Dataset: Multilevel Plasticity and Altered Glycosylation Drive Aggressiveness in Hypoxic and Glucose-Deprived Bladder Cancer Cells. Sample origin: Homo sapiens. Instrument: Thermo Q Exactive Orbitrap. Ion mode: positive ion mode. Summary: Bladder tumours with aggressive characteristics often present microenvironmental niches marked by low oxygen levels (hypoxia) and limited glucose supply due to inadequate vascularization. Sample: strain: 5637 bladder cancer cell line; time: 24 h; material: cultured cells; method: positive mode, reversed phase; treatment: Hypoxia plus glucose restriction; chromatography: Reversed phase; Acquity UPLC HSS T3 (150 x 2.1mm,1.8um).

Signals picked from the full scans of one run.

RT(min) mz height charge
2.34 124.076 8.0e4 -
2.36 172.112 3.6e5 -
2.36 219.113 2.4e5 -
2.36 193.144 2.1e5 -
2.36 141.949 1.5e5 -
2.36 125.978 1.4e5 -
2.36 114.085 1.3e5 -
2.36 149.060 7.0e4 -
2.38 136.064 2.4e5 -
2.38 151.097 7.3e4 -
2.40 90.009 3.1e5 -
2.40 113.997 1.8e5 -
2.40 156.991 7.2e4 -
2.42 211.133 3.5e5 -
2.42 251.125 2.4e5 -
2.42 139.123 2.3e5 -
2.42 229.144 8.8e4 -
2.42 143.045 7.0e4 -
2.44 102.536 3.2e5 -
2.44 154.979 2.4e5 -
2.44 102.134 8.6e4 -
2.44 149.117 7.4e4 -
2.44 141.914 6.2e4 -
2.46 136.016 2.5e5 -
2.46 125.994 1.7e5 -
2.46 110.027 1.5e5 -
2.46 141.968 1.5e5 -
2.46 149.034 1.4e5 -
2.46 120.031 1.2e5 -
2.46 89.512 1.1e5 -
2.46 163.051 1.1e5 -
2.46 90.531 1.0e5 -
2.46 129.054 8.5e4 -
2.46 102.020 7.6e4 -
2.46 109.990 7.6e4 -
2.46 179.072 7.5e4 -
2.46 98.487 6.6e4 -
2.48 155.001 2.7e5 -
2.48 79.019 1.9e5 -
2.48 98.518 1.6e5 -
2.48 182.999 1.5e5 -
2.48 114.098 1.5e5 -
2.48 84.086 1.2e5 -
2.48 174.141 9.1e4 -
2.48 222.961 8.9e4 -
2.48 112.974 7.8e4 -
2.48 167.025 6.5e4 -
2.51 169.086 1.9e5 -
2.51 237.170 1.1e5 -
2.51 190.123 8.2e4 -
2.53 170.118 3.7e5 -
2.53 223.154 1.8e5 -
2.53 182.971 1.5e5 -
2.53 163.027 9.6e4 -
2.53 102.122 8.1e4 -
2.53 152.071 7.8e4 -
2.55 121.029 2.5e5 -
2.55 136.065 2.1e5 -
2.55 98.508 1.4e5 -
2.55 120.017 1.0e5 -
2.55 130.043 7.7e4 -
2.55 143.045 7.5e4 -
2.55 162.100 7.2e4 -
2.55 182.919 6.0e4 -
2.57 174.092 1.7e5 -
2.57 110.014 1.5e5 -
2.57 98.507 1.5e5 -
2.57 120.016 1.2e5 -
2.57 180.027 1.1e5 -
2.57 281.165 1.0e5 -
2.57 81.525 8.7e4 -
2.57 174.114 7.9e4 -
2.59 143.030 2.1e5 -
2.59 125.979 1.7e5 -
2.59 126.091 1.7e5 -
2.59 114.085 1.5e5 -
2.59 149.013 1.4e5 -
2.59 89.503 1.2e5 -
2.59 84.077 1.2e5 -
2.59 170.097 1.1e5 -
2.59 90.522 1.0e5 -
2.59 81.517 9.8e4 -
2.59 102.028 8.4e4 -
2.59 93.070 8.0e4 -
2.61 347.032 1.5e5 -
2.61 235.094 7.6e4 -
2.61 126.024 7.2e4 -
2.61 149.060 6.7e4 -
2.63 347.204 2.6e5 -
2.63 113.960 2.0e5 -
2.63 154.985 8.4e4 -
2.63 83.015 7.4e4 -
2.65 90.009 3.2e5 -
2.65 79.019 1.8e5 -
2.65 109.011 8.5e4 -
2.65 193.159 7.5e4 -
2.65 87.005 7.1e4 -
2.65 379.084 6.7e4 -
2.67 195.102 1.1e5 -
2.67 246.170 9.2e4 -
2.67 159.117 6.7e4 -
2.67 204.045 6.7e4 -
2.70 182.190 2.3e5 -
2.70 251.125 2.0e5 -
2.70 138.091 7.0e4 -
2.70 168.124 7.0e4 -
2.70 149.941 6.9e4 -
2.72 270.042 2.2e5 -
2.72 249.185 7.8e4 -
2.72 183.051 6.6e4 -
2.74 140.951 2.5e5 -
2.74 181.086 1.5e5 -
2.74 199.097 9.9e4 -
2.74 101.080 6.7e4 -
2.76 172.133 2.3e5 -
2.76 256.063 1.4e5 -
2.76 193.122 1.3e5 -
2.76 190.159 9.7e4 -
2.76 143.045 8.2e4 -
2.76 281.095 8.2e4 -
2.76 170.154 8.0e4 -
2.76 219.113 7.3e4 -
2.76 107.071 7.1e4 -
2.76 98.539 6.9e4 -
2.76 114.124 6.6e4 -
2.76 134.097 5.7e4 -
2.78 194.115 1.7e5 -
2.78 166.086 7.9e4 -
2.78 90.075 6.7e4 -
2.78 149.072 6.5e4 -
2.80 153.139 2.6e5 -
2.80 136.038 1.4e5 -
2.80 113.977 1.1e5 -
2.80 528.499 7.8e4 -
2.80 195.174 7.5e4 -
2.80 109.076 6.7e4 -
2.82 117.006 8.3e4 -
2.82 146.039 6.1e4 -
2.84 135.061 1.9e5 -
2.84 113.932 1.9e5 -
2.84 265.016 1.6e5 -
2.84 218.952 1.1e5 -
2.84 152.054 1.0e5 -
2.84 138.063 8.2e4 -
2.84 202.017 7.0e4 -
2.84 117.960 6.8e4 -
2.86 308.080 3.6e5 -
2.86 147.080 3.3e5 -
2.86 135.980 2.2e5 -
2.86 143.551 2.0e5 -
2.86 189.110 1.5e5 -
2.86 423.977 1.5e5 -
2.86 283.026 1.0e5 -
2.86 163.562 8.5e4 -
2.86 122.068 7.3e4 -
2.86 175.112 6.4e4 -
2.88 184.133 2.2e5 -
2.88 177.147 1.3e5 -
2.88 156.138 1.1e5 -
2.88 136.005 1.1e5 -
2.88 113.951 8.5e4 -
2.88 149.060 6.7e4 -
2.90 273.167 2.9e5 -
2.90 136.016 2.4e5 -
2.90 133.065 1.5e5 -
2.90 197.117 1.1e5 -
2.90 258.897 1.0e5 -
2.90 109.011 8.5e4 -
2.90 159.117 7.1e4 -
2.92 112.018 8.0e4 -
2.92 537.166 7.2e4 -
2.92 148.076 6.3e4 -
2.95 105.492 1.0e5 -
2.95 99.513 8.8e4 -
2.95 164.107 8.6e4 -
2.97 72.938 2.6e5 -
2.97 299.913 1.4e5 -
2.97 171.102 1.0e5 -
2.97 90.092 1.0e5 -
2.97 143.045 9.7e4 -
2.97 74.033 8.2e4 -
2.97 83.050 8.1e4 -
2.97 131.086 7.6e4 -
2.99 90.009 3.4e5 -
2.99 174.185 2.7e5 -
2.99 215.993 2.1e5 -
2.99 77.999 1.3e5 -
2.99 172.019 9.4e4 -
2.99 298.925 7.7e4 -
2.99 141.949 7.6e4 -
2.99 89.503 7.6e4 -
3.01 162.071 1.9e5 -
3.01 114.961 1.0e5 -
3.01 160.987 7.5e4 -
3.01 162.099 7.4e4 -
3.01 141.127 6.6e4 -
3.03 147.034 2.1e5 -
3.03 154.939 1.3e5 -
3.03 245.948 1.2e5 -
3.03 90.075 8.4e4 -
